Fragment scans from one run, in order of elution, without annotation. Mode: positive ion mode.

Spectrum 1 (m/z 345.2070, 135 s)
56.9666 (1), 59.0624 (2), 98.9793 (1), 106.0863 (3), 107.0931 (1), 184.1687 (2), 199.0684 (1), 216.0259 (1), 247.0962 (1), 284.2683 (2), 285.2385 (2), 328.0121 (1), 328.0816 (14), 345.2096 (100)

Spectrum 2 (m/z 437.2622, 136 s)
59.0628 (13), 295.1934 (58), 313.2032 (10), 323.1459 (3), 336.2233 (5), 352.2483 (3), 355.2130 (10), 377.1970 (100), 395.2080 (14), 396.2233 (2), 437.2557 (32)

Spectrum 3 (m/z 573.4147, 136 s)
195.0349 (6), 217.0240 (1), 256.9656 (3), 316.9751 (5), 317.1843 (16), 453.1825 (68), 456.0365 (2), 469.1251 (2), 471.1970 (17), 513.2043 (11), 515.3439 (2), 573.4148 (100)

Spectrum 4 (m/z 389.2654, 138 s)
116.9679 (32), 134.9785 (4), 149.0243 (4), 195.0355 (100), 348.2499 (3), 371.0554 (20), 389.2670 (21)

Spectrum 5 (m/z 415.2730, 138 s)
295.1941 (100), 313.2044 (20), 355.2151 (22), 373.2233 (3)

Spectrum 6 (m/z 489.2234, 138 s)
146.8683 (5), 148.8905 (8), 217.0191 (2), 232.9833 (39), 250.9912 (8), 294.9949 (23), 295.1938 (3), 359.2860 (3), 369.2022 (4), 385.2080 (2), 387.1174 (2), 429.2063 (2), 454.3773 (2), 489.2186 (100)

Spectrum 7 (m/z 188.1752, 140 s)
55.0598 (8), 72.0815 (88), 83.0878 (4), 100.0761 (67), 112.1107 (7), 114.0973 (5), 117.1048 (5), 171.1514 (61), 172.1069 (12), 188.1745 (100)

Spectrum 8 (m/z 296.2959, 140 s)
116.9706 (7), 149.0230 (46), 176.0087 (6), 184.0204 (11), 195.0374 (15), 196.0401 (8), 197.0375 (8), 197.0485 (5), 205.0893 (9), 238.0880 (14), 266.2833 (6), 278.2843 (6), 279.2263 (7), 296.2935 (100)

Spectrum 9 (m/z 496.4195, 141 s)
89.0629 (10), 104.1072 (21), 116.9704 (9), 133.0845 (11), 177.1147 (9), 184.0738 (100), 195.0355 (38), 217.0176 (15), 238.9955 (9), 240.0025 (9), 283.1768 (71), 313.2788 (26), 478.3264 (39), 496.4183 (81)

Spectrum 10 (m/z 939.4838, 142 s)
427.0078 (43), 445.0149 (5), 548.3246 (5), 623.4338 (13), 683.2505 (100), 683.2946 (8), 854.4761 (3), 879.6393 (19), 879.6811 (11)

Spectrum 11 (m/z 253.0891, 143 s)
59.0624 (40), 88.9370 (2), 114.9522 (3), 116.9677 (66), 134.9774 (5), 152.9903 (2), 195.0351 (100), 253.0884 (11)

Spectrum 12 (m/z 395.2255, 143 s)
98.9413 (4), 195.0351 (4), 195.1234 (4), 201.0428 (26), 219.0508 (3), 232.9992 (5), 247.1031 (4), 295.1899 (4), 335.0555 (2), 335.1785 (3), 335.2458 (3), 336.1860 (10), 393.2083 (2), 395.2252 (100)

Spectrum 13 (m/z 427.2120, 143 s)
59.0601 (2), 146.8744 (5), 217.0182 (7), 232.9890 (16), 293.1751 (4), 307.2318 (10), 324.3248 (19), 324.9098 (2), 325.2452 (4), 326.2123 (4), 355.8737 (6), 367.2012 (27), 367.2724 (2), 427.2133 (100)

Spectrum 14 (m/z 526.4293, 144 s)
89.0611 (9), 104.1051 (10), 133.0887 (21), 177.1113 (8), 184.0710 (48), 185.0757 (15), 186.0766 (14), 327.2041 (34), 341.3040 (23), 406.1826 (24), 421.2796 (7), 508.3656 (36), 509.4075 (21), 526.4271 (100)

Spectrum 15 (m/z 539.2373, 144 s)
146.8878 (2), 148.8903 (2), 217.0293 (2), 232.9823 (15), 250.9871 (3), 321.2084 (4), 345.2112 (18), 363.2365 (3), 419.1500 (6), 437.1855 (2), 479.1987 (62), 497.1848 (4), 497.2029 (12), 539.2417 (100)

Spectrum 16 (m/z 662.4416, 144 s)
184.0736 (24), 321.2119 (52), 322.2127 (6), 339.2183 (8), 345.2086 (6), 346.2110 (5), 373.2646 (2), 380.2468 (46), 398.2535 (3), 603.4467 (3), 603.4839 (12), 604.4635 (12), 626.4692 (6), 662.4406 (100)

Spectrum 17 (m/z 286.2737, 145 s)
57.0726 (3), 59.0605 (3), 86.0629 (2), 100.0750 (10), 100.1091 (3), 251.1569 (4), 268.2609 (100), 269.2179 (8), 269.2479 (5), 286.2743 (61)

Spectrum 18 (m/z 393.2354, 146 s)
149.0253 (29), 167.0319 (4), 195.0294 (6), 195.0396 (6), 217.0189 (100), 275.1959 (8), 306.9283 (19), 321.2065 (8), 324.9364 (9), 327.2210 (5), 333.2107 (41), 337.3288 (5), 358.3033 (20), 376.2612 (97)

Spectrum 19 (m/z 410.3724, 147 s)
59.0628 (40), 115.0759 (8), 149.0227 (100), 167.0343 (10), 261.1469 (12), 279.1600 (11), 316.3206 (12), 321.2121 (7), 328.2220 (7), 328.2383 (5), 336.1828 (7), 374.3075 (9), 393.2290 (34), 410.3714 (44)

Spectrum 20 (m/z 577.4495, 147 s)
232.9857 (9), 234.9783 (5), 294.0367 (5), 294.9934 (9), 295.1741 (8), 321.2128 (7), 457.1304 (6), 457.1581 (10), 515.2390 (17), 516.2431 (21), 517.1448 (8), 517.2413 (100), 519.3065 (7), 577.4534 (27)

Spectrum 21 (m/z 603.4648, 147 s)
321.2107 (100), 339.2217 (16), 603.4657 (53)

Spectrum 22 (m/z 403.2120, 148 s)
195.0340 (3), 282.2791 (2), 321.2126 (52), 339.2210 (7), 339.2357 (2), 343.2003 (68), 362.2404 (4), 403.2152 (100)

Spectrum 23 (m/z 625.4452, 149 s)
343.2029 (16), 487.3480 (1), 526.3929 (2), 567.3850 (1), 623.4443 (1), 625.4460 (100)

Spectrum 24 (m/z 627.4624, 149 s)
104.1102 (5), 184.0777 (2), 328.2268 (4), 344.2035 (4), 345.1726 (2), 345.2107 (92), 363.2076 (3), 456.2625 (2), 487.2730 (7), 511.2925 (3), 567.1216 (7), 625.4493 (3), 627.4537 (100)

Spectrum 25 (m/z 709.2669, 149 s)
184.0697 (5), 232.9830 (3), 307.2230 (3), 324.9086 (10), 342.9244 (3), 342.9370 (3), 366.9453 (3), 427.0126 (77), 445.0203 (15), 488.2920 (3), 567.8506 (4), 589.4896 (13), 649.4677 (10), 709.2671 (100)

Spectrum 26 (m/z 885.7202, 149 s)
321.2103 (50), 339.2216 (9), 603.4650 (100), 885.7180 (26)

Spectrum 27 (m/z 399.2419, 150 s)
159.1224 (18), 199.0797 (27), 217.0169 (45), 272.2491 (38), 287.2043 (74), 290.2528 (55), 296.2976 (100), 299.1642 (35), 321.2172 (80), 364.2948 (32), 381.3126 (65), 382.2119 (19), 382.3007 (67), 382.3263 (19)

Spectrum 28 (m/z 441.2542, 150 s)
321.2106 (100), 339.2212 (15), 381.2319 (18)

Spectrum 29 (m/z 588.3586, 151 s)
146.9825 (3), 184.0741 (1), 305.2435 (20), 306.2476 (20), 383.3147 (3), 405.2975 (2), 405.3184 (1), 515.2423 (2), 529.2803 (11), 530.3512 (1), 530.3865 (1), 586.4713 (1), 586.5533 (1), 588.3503 (100)

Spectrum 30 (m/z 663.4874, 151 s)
321.2105 (100), 339.2199 (17), 381.2313 (8), 522.3195 (3), 603.4647 (85), 663.4844 (7)

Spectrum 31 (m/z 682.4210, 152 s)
321.2051 (14), 321.2191 (16), 327.2285 (23), 328.2319 (14), 399.1877 (15), 459.2229 (11), 499.3977 (16), 510.7680 (71), 510.7943 (45), 541.2961 (87), 541.3655 (22), 562.3298 (16), 622.3373 (100), 624.2842 (19)

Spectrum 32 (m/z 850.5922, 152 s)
465.2357 (11), 487.2772 (10), 546.3512 (48), 568.3359 (8), 667.4551 (2), 789.4691 (2), 791.4423 (4), 850.5872 (100)

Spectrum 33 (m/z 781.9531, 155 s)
104.1066 (2), 184.0705 (3), 341.3045 (5), 441.9908 (2), 459.2219 (3), 482.3248 (16), 510.7636 (3), 524.3690 (5), 525.3701 (2), 541.2770 (2), 550.7535 (2), 720.8986 (43), 751.4272 (22), 781.9532 (100)

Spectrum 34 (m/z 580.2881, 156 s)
136.9298 (3), 161.9632 (3), 184.0731 (5), 192.9548 (3), 310.3118 (4), 403.1959 (3), 439.3396 (72), 459.2168 (66), 477.2278 (20), 519.2438 (8), 520.2680 (100), 522.3480 (3), 538.2766 (8), 580.2899 (19)

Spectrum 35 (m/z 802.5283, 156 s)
184.0727 (2), 459.2188 (25), 477.2308 (6), 520.2681 (59), 538.2795 (2), 661.4695 (2), 741.4761 (26), 766.4665 (1), 784.4868 (3), 785.4893 (2), 802.5229 (100)

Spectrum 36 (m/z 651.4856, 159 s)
184.0736 (12), 185.0766 (2), 295.1931 (13), 313.2052 (3), 321.2106 (11), 339.2165 (1), 339.2348 (1), 369.2293 (2), 369.2481 (1), 381.2346 (1), 531.2258 (1), 591.4707 (2), 633.4602 (1), 651.4815 (100)

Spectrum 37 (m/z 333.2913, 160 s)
57.0711 (12), 58.0719 (5), 86.1060 (3), 116.9675 (7), 139.1248 (22), 149.0225 (6), 173.1018 (2), 259.2405 (8), 298.2784 (18), 314.2774 (9), 315.2276 (15), 315.2751 (100), 333.2889 (33)

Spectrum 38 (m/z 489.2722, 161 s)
294.9992 (2), 295.1936 (60), 309.2054 (6), 313.2026 (13), 327.2207 (2), 369.2283 (14), 387.2397 (2), 429.2500 (100), 430.2519 (2), 447.2680 (3)

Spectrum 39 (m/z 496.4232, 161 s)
89.0623 (8), 104.1066 (3), 133.0841 (12), 177.1111 (4), 184.0723 (28), 283.1765 (43), 353.2608 (5), 355.3150 (7), 436.2560 (5), 443.3459 (4), 461.3990 (5), 478.3322 (17), 479.3940 (35), 496.4207 (100)

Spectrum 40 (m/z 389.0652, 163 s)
116.9683 (31), 134.9795 (4), 195.0363 (100), 371.0534 (19), 389.0639 (6)

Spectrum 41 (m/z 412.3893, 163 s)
59.0621 (83), 100.1129 (31), 217.0186 (34), 218.0217 (45), 232.9767 (14), 250.9895 (5), 293.0000 (11), 311.0225 (6), 352.0324 (5), 352.2143 (7), 353.2623 (37), 353.2867 (7), 395.2468 (12), 412.3887 (100)

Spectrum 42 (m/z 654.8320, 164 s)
337.0240 (6), 393.0859 (6), 469.1176 (3), 525.1789 (16), 526.1831 (4), 581.2413 (57), 582.2453 (17), 637.3035 (100), 638.3083 (46)

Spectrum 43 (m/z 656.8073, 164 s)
313.2731 (9), 331.2852 (12), 348.3078 (5), 526.1798 (5), 527.1863 (8), 581.2380 (11), 582.2457 (11), 583.2477 (38), 584.2492 (4), 637.3030 (26), 638.3030 (7), 639.3093 (100), 640.3112 (14), 656.8145 (6)

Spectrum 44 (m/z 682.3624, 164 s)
337.0262 (1), 393.0845 (1), 469.1235 (1), 525.1782 (3), 581.2390 (12), 637.3036 (23), 680.1714 (1), 682.3607 (100)

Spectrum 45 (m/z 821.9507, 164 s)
353.2838 (3), 492.1840 (2), 525.1846 (8), 581.2476 (22), 637.2999 (72), 637.3506 (3), 638.3087 (5), 654.3353 (16), 656.8033 (18), 656.8226 (11), 659.2863 (100), 660.3056 (6)

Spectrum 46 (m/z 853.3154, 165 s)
217.0176 (33), 659.2834 (65), 853.3126 (100)

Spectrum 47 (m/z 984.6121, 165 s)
581.2415 (10), 637.3040 (100), 654.3288 (51), 821.9109 (2), 984.6105 (5)

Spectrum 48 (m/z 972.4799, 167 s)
335.1248 (10), 581.2675 (14), 637.2949 (42), 637.3107 (71), 642.2447 (40), 654.3365 (65), 837.5007 (6), 912.5007 (17), 936.5229 (35), 954.5001 (29), 972.4742 (100)

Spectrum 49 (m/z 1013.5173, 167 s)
353.2413 (56), 353.2574 (50), 377.3227 (45), 638.3238 (39), 639.3098 (59), 640.2986 (39), 659.3008 (28), 683.3762 (53), 683.4963 (27), 683.5185 (100), 705.0977 (41), 705.5127 (41), 736.3873 (34), 1013.5030 (53)

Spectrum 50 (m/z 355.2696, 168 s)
59.0664 (2), 95.0870 (4), 104.0750 (2), 175.1365 (3), 195.0382 (3), 252.9873 (2), 255.1316 (3), 295.1901 (8), 302.2897 (2), 320.2982 (5), 337.3297 (11), 338.2575 (3), 338.3541 (3), 355.2734 (100)

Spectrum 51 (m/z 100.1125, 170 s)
53.0418 (4), 55.0571 (100), 83.0878 (70), 100.1144 (50)

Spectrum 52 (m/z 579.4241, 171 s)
89.0594 (6), 133.0850 (7), 177.1130 (3), 195.0337 (4), 273.0926 (3), 347.2269 (4), 379.2815 (4), 458.7846 (7), 483.2515 (5), 519.2262 (3), 561.2122 (6), 570.9067 (8), 570.9285 (3), 579.4240 (100)

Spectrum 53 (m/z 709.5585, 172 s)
353.2633 (100), 379.2802 (88), 709.5490 (20)

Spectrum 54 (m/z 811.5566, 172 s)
184.0741 (2), 321.2097 (26), 339.2188 (4), 395.2477 (19), 455.2652 (72), 659.4816 (7), 659.5031 (2), 677.4932 (3), 751.5381 (15), 775.5592 (2), 793.4861 (2), 811.5539 (100)

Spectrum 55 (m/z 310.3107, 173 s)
57.0735 (2), 100.1103 (12), 101.0600 (4), 116.9670 (11), 116.9790 (4), 168.9827 (4), 195.0366 (28), 211.0293 (2), 211.0423 (7), 237.1060 (10), 275.1609 (4), 280.3036 (12), 293.1770 (51), 310.3075 (100)

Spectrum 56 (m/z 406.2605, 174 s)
100.1136 (26), 116.9641 (8), 149.1406 (9), 195.0353 (10), 207.0334 (23), 223.0513 (8), 223.0631 (36), 225.0540 (8), 281.0559 (32), 297.0813 (20), 297.1008 (9), 347.2260 (100), 348.2220 (20), 365.2370 (21)

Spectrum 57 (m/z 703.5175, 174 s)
184.0721 (8), 321.2078 (11), 347.2249 (20), 347.2510 (4), 348.2168 (2), 365.2338 (5), 365.2531 (3), 379.2791 (3), 395.0771 (3), 508.3824 (2), 509.3759 (10), 541.2505 (5), 643.4954 (8), 703.5134 (100)

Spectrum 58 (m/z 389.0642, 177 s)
116.9681 (29), 134.9786 (4), 195.0361 (100), 371.0547 (20), 389.0647 (6)

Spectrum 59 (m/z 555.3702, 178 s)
122.0713 (35), 126.0365 (3), 223.0627 (4), 224.0660 (3), 267.0011 (2), 281.0518 (3), 282.0493 (4), 355.0700 (6), 356.0704 (11), 371.1034 (7), 372.1021 (16), 434.3088 (34), 497.2795 (4), 555.3721 (100)

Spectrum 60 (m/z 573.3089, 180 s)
195.0365 (7), 217.0179 (100), 379.2812 (17), 573.3105 (29)

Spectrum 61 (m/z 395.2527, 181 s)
100.1106 (3), 195.0302 (3), 196.1230 (5), 201.0445 (36), 201.0617 (5), 232.9779 (8), 303.2750 (4), 321.2132 (40), 321.2417 (5), 335.2262 (88), 353.2215 (3), 353.2386 (6), 378.3430 (3), 395.2556 (100)

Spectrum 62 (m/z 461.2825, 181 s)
100.1115 (2), 104.9926 (8), 195.0360 (6), 247.1944 (3), 327.2149 (4), 327.2295 (4), 357.0054 (2), 379.2794 (100), 401.2660 (23), 426.3211 (2), 461.2824 (16)

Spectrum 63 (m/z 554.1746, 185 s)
207.0325 (10), 223.0631 (27), 265.0202 (3), 266.9987 (23), 281.0506 (25), 297.0820 (8), 299.0627 (3), 341.0194 (4), 355.0691 (84), 371.1010 (100), 445.1221 (5), 519.1356 (5), 537.1458 (9), 554.1735 (21)

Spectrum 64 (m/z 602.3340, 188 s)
178.1224 (3), 184.0717 (8), 206.1475 (3), 217.0170 (30), 220.1642 (3), 221.1747 (36), 250.1755 (52), 266.1714 (18), 362.3014 (18), 406.2906 (16), 408.3086 (100), 408.3976 (4), 584.3935 (3), 602.3330 (62)

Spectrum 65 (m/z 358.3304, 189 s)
60.0476 (5), 102.0925 (4), 152.0627 (3), 229.0480 (2), 256.9641 (12), 264.2675 (2), 270.2774 (4), 282.2798 (19), 296.3295 (8), 300.2907 (23), 340.2939 (3), 340.3554 (5), 341.0937 (70), 358.3319 (100)

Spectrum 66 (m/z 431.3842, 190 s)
116.9684 (18), 163.1502 (6), 173.1301 (7), 195.0357 (63), 198.1867 (3), 209.1746 (3), 226.1774 (3), 228.1953 (10), 237.0837 (100), 244.1909 (20), 244.2486 (6), 311.3034 (5), 312.2984 (4), 431.3848 (78)

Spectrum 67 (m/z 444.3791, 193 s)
59.0624 (59), 100.1124 (26), 250.1719 (4), 309.2102 (6), 310.2135 (24), 323.2240 (32), 324.2283 (100), 327.2184 (4), 328.2206 (4), 341.2388 (3), 342.2411 (18), 384.2520 (24), 384.2803 (3), 444.3783 (79)

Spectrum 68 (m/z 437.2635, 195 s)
59.0633 (40), 195.0278 (2), 201.0376 (5), 243.0843 (7), 256.9689 (34), 303.9433 (6), 323.1272 (9), 336.1919 (6), 338.2069 (4), 338.3147 (2), 402.3381 (2), 420.3141 (9), 420.3604 (14), 437.2608 (100)

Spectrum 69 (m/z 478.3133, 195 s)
83.0870 (4), 100.1137 (100), 134.9786 (3), 195.0340 (43), 195.0446 (30), 249.1525 (9), 284.3218 (10), 284.3287 (20), 284.3361 (22), 323.2331 (50), 379.1982 (6), 405.2265 (12), 441.9867 (25), 443.3199 (12)

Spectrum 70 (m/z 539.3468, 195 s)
116.9682 (10), 152.9888 (2), 195.0355 (100), 254.9774 (2), 309.2124 (4), 345.3495 (4), 383.2473 (3), 419.2150 (7), 443.2733 (7), 479.1908 (5), 479.2112 (3), 521.3395 (3), 539.3435 (55)

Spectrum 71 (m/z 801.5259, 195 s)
184.0751 (3), 232.9835 (5), 367.2806 (11), 457.3211 (3), 517.2532 (100), 535.2527 (3), 705.4342 (2), 763.5040 (3), 783.5282 (3), 801.5168 (45)

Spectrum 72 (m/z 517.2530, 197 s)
100.1132 (2), 146.8750 (2), 148.8887 (4), 195.0396 (2), 232.9848 (35), 250.9887 (7), 323.2290 (4), 387.3118 (10), 396.2675 (2), 397.2289 (2), 415.1363 (2), 457.3028 (4), 499.3442 (3), 517.2522 (100)

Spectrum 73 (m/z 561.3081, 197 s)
217.0173 (100), 367.2817 (11), 561.3094 (23)

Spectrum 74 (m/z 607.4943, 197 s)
184.0777 (5), 195.0369 (15), 217.0143 (5), 262.9763 (3), 263.1114 (3), 323.2263 (100), 341.2518 (4), 413.2644 (29), 413.3131 (5), 443.2663 (3), 527.2645 (6), 547.2366 (5), 547.2594 (9), 607.4951 (92)

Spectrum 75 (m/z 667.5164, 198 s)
195.0306 (1), 309.2096 (30), 323.1808 (1), 323.2250 (49), 327.2141 (5), 341.2367 (8), 343.2374 (2), 367.2871 (2), 382.2603 (2), 383.2478 (7), 383.2765 (1), 563.2725 (1), 607.4951 (29), 667.5154 (100)

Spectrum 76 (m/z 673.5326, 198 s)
328.1909 (4), 329.2424 (100), 367.2845 (15), 389.2627 (6), 548.0078 (3), 574.4002 (3), 638.1647 (2), 673.5367 (56)

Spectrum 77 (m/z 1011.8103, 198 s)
309.2070 (4), 653.5035 (4), 667.5163 (100), 727.5319 (17), 891.7823 (2), 951.7567 (3), 951.7834 (6), 951.8245 (3), 1011.8115 (85)

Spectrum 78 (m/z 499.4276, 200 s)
59.0619 (58), 114.0906 (45), 195.0363 (38), 309.2072 (82), 338.2003 (96), 338.2253 (53), 344.9430 (38), 398.2210 (59), 439.2921 (35), 446.2460 (100), 446.3604 (37), 464.3759 (27), 481.2088 (61), 499.4329 (82)

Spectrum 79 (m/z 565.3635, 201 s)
116.9674 (1), 195.0361 (11), 301.1226 (1), 310.9983 (2), 329.0077 (3), 371.0542 (31), 435.2959 (2), 445.2875 (1), 505.2824 (1), 505.3475 (1), 547.3631 (1), 565.3626 (100)

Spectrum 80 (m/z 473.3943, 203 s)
70.0663 (3), 88.0765 (89), 116.9670 (4), 134.9784 (2), 195.0367 (24), 237.0785 (6), 244.1936 (2), 279.0931 (8), 353.2331 (17), 413.2558 (4), 473.3950 (100)

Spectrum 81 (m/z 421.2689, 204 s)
83.0906 (8), 88.0790 (42), 149.0217 (11), 169.0265 (61), 184.0901 (12), 201.1427 (25), 227.0341 (60), 257.0025 (100), 275.0063 (30), 281.0092 (30), 300.9940 (39), 326.0362 (32), 404.1614 (36), 421.2661 (27)

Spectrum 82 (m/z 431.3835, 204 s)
116.9673 (17), 134.9792 (6), 163.1472 (8), 175.1452 (11), 193.1591 (6), 195.0358 (61), 227.1637 (7), 228.1959 (19), 237.0827 (89), 244.1910 (18), 244.2539 (7), 371.2232 (5), 371.2387 (8), 431.3873 (100)

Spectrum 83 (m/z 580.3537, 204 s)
116.9680 (10), 195.0358 (100), 580.3506 (15)

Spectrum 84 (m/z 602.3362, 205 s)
195.0338 (17), 206.1525 (6), 217.0181 (93), 220.1658 (11), 221.1731 (56), 222.1815 (6), 232.9839 (7), 250.1768 (58), 266.1720 (22), 294.1732 (9), 362.3004 (22), 408.3059 (100), 543.2668 (45), 602.3367 (85)

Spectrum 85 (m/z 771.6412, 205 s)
163.1495 (18), 175.1484 (15), 184.0686 (14), 191.1421 (12), 228.1970 (35), 244.1907 (42), 386.3285 (21), 426.3559 (16), 461.3729 (19), 612.4600 (12), 727.5158 (46), 753.4698 (22), 754.5225 (11), 771.6418 (100)

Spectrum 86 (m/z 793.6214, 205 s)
184.0731 (26), 221.1737 (35), 250.1787 (18), 362.3050 (21), 408.3046 (100), 608.4817 (13), 733.4465 (29), 733.4818 (16), 757.4828 (11), 775.4450 (9), 775.5148 (14), 775.5652 (26), 776.4876 (17), 793.6220 (45)

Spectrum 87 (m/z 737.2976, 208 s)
146.8731 (2), 184.0730 (2), 232.9818 (4), 324.9072 (9), 342.9232 (2), 425.6524 (2), 427.0124 (77), 445.0154 (15), 543.2742 (3), 638.3311 (2), 737.2967 (100)

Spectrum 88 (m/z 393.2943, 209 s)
59.0629 (7), 149.0225 (13), 150.0260 (4), 151.0276 (2), 167.0351 (2), 195.0379 (3), 217.0187 (4), 272.9406 (2), 293.1937 (2), 333.2619 (10), 334.2777 (3), 351.2606 (2), 376.2578 (24), 393.2970 (100)

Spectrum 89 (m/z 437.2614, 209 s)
59.0629 (56), 195.0366 (10), 243.1849 (5), 256.9668 (46), 274.9789 (13), 304.9048 (6), 332.9893 (6), 355.2551 (50), 377.0098 (8), 377.0629 (7), 377.1166 (6), 392.2824 (7), 420.3221 (7), 437.2636 (100)

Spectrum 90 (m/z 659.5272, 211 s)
89.0613 (12), 133.0861 (24), 177.1125 (21), 221.1383 (10), 309.1956 (7), 341.3432 (10), 349.2418 (100), 367.2485 (12), 397.2386 (8), 596.3293 (6), 596.3397 (7), 635.3705 (8), 650.9672 (65), 657.3734 (9)

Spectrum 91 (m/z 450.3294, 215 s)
59.0632 (4), 116.9674 (16), 195.0357 (100), 256.3006 (36), 349.2414 (8), 450.3276 (19)

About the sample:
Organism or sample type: Homo sapiens
Sample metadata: method: positive mode QTOF; strain: HepG2; material: cultured liver cells
Study: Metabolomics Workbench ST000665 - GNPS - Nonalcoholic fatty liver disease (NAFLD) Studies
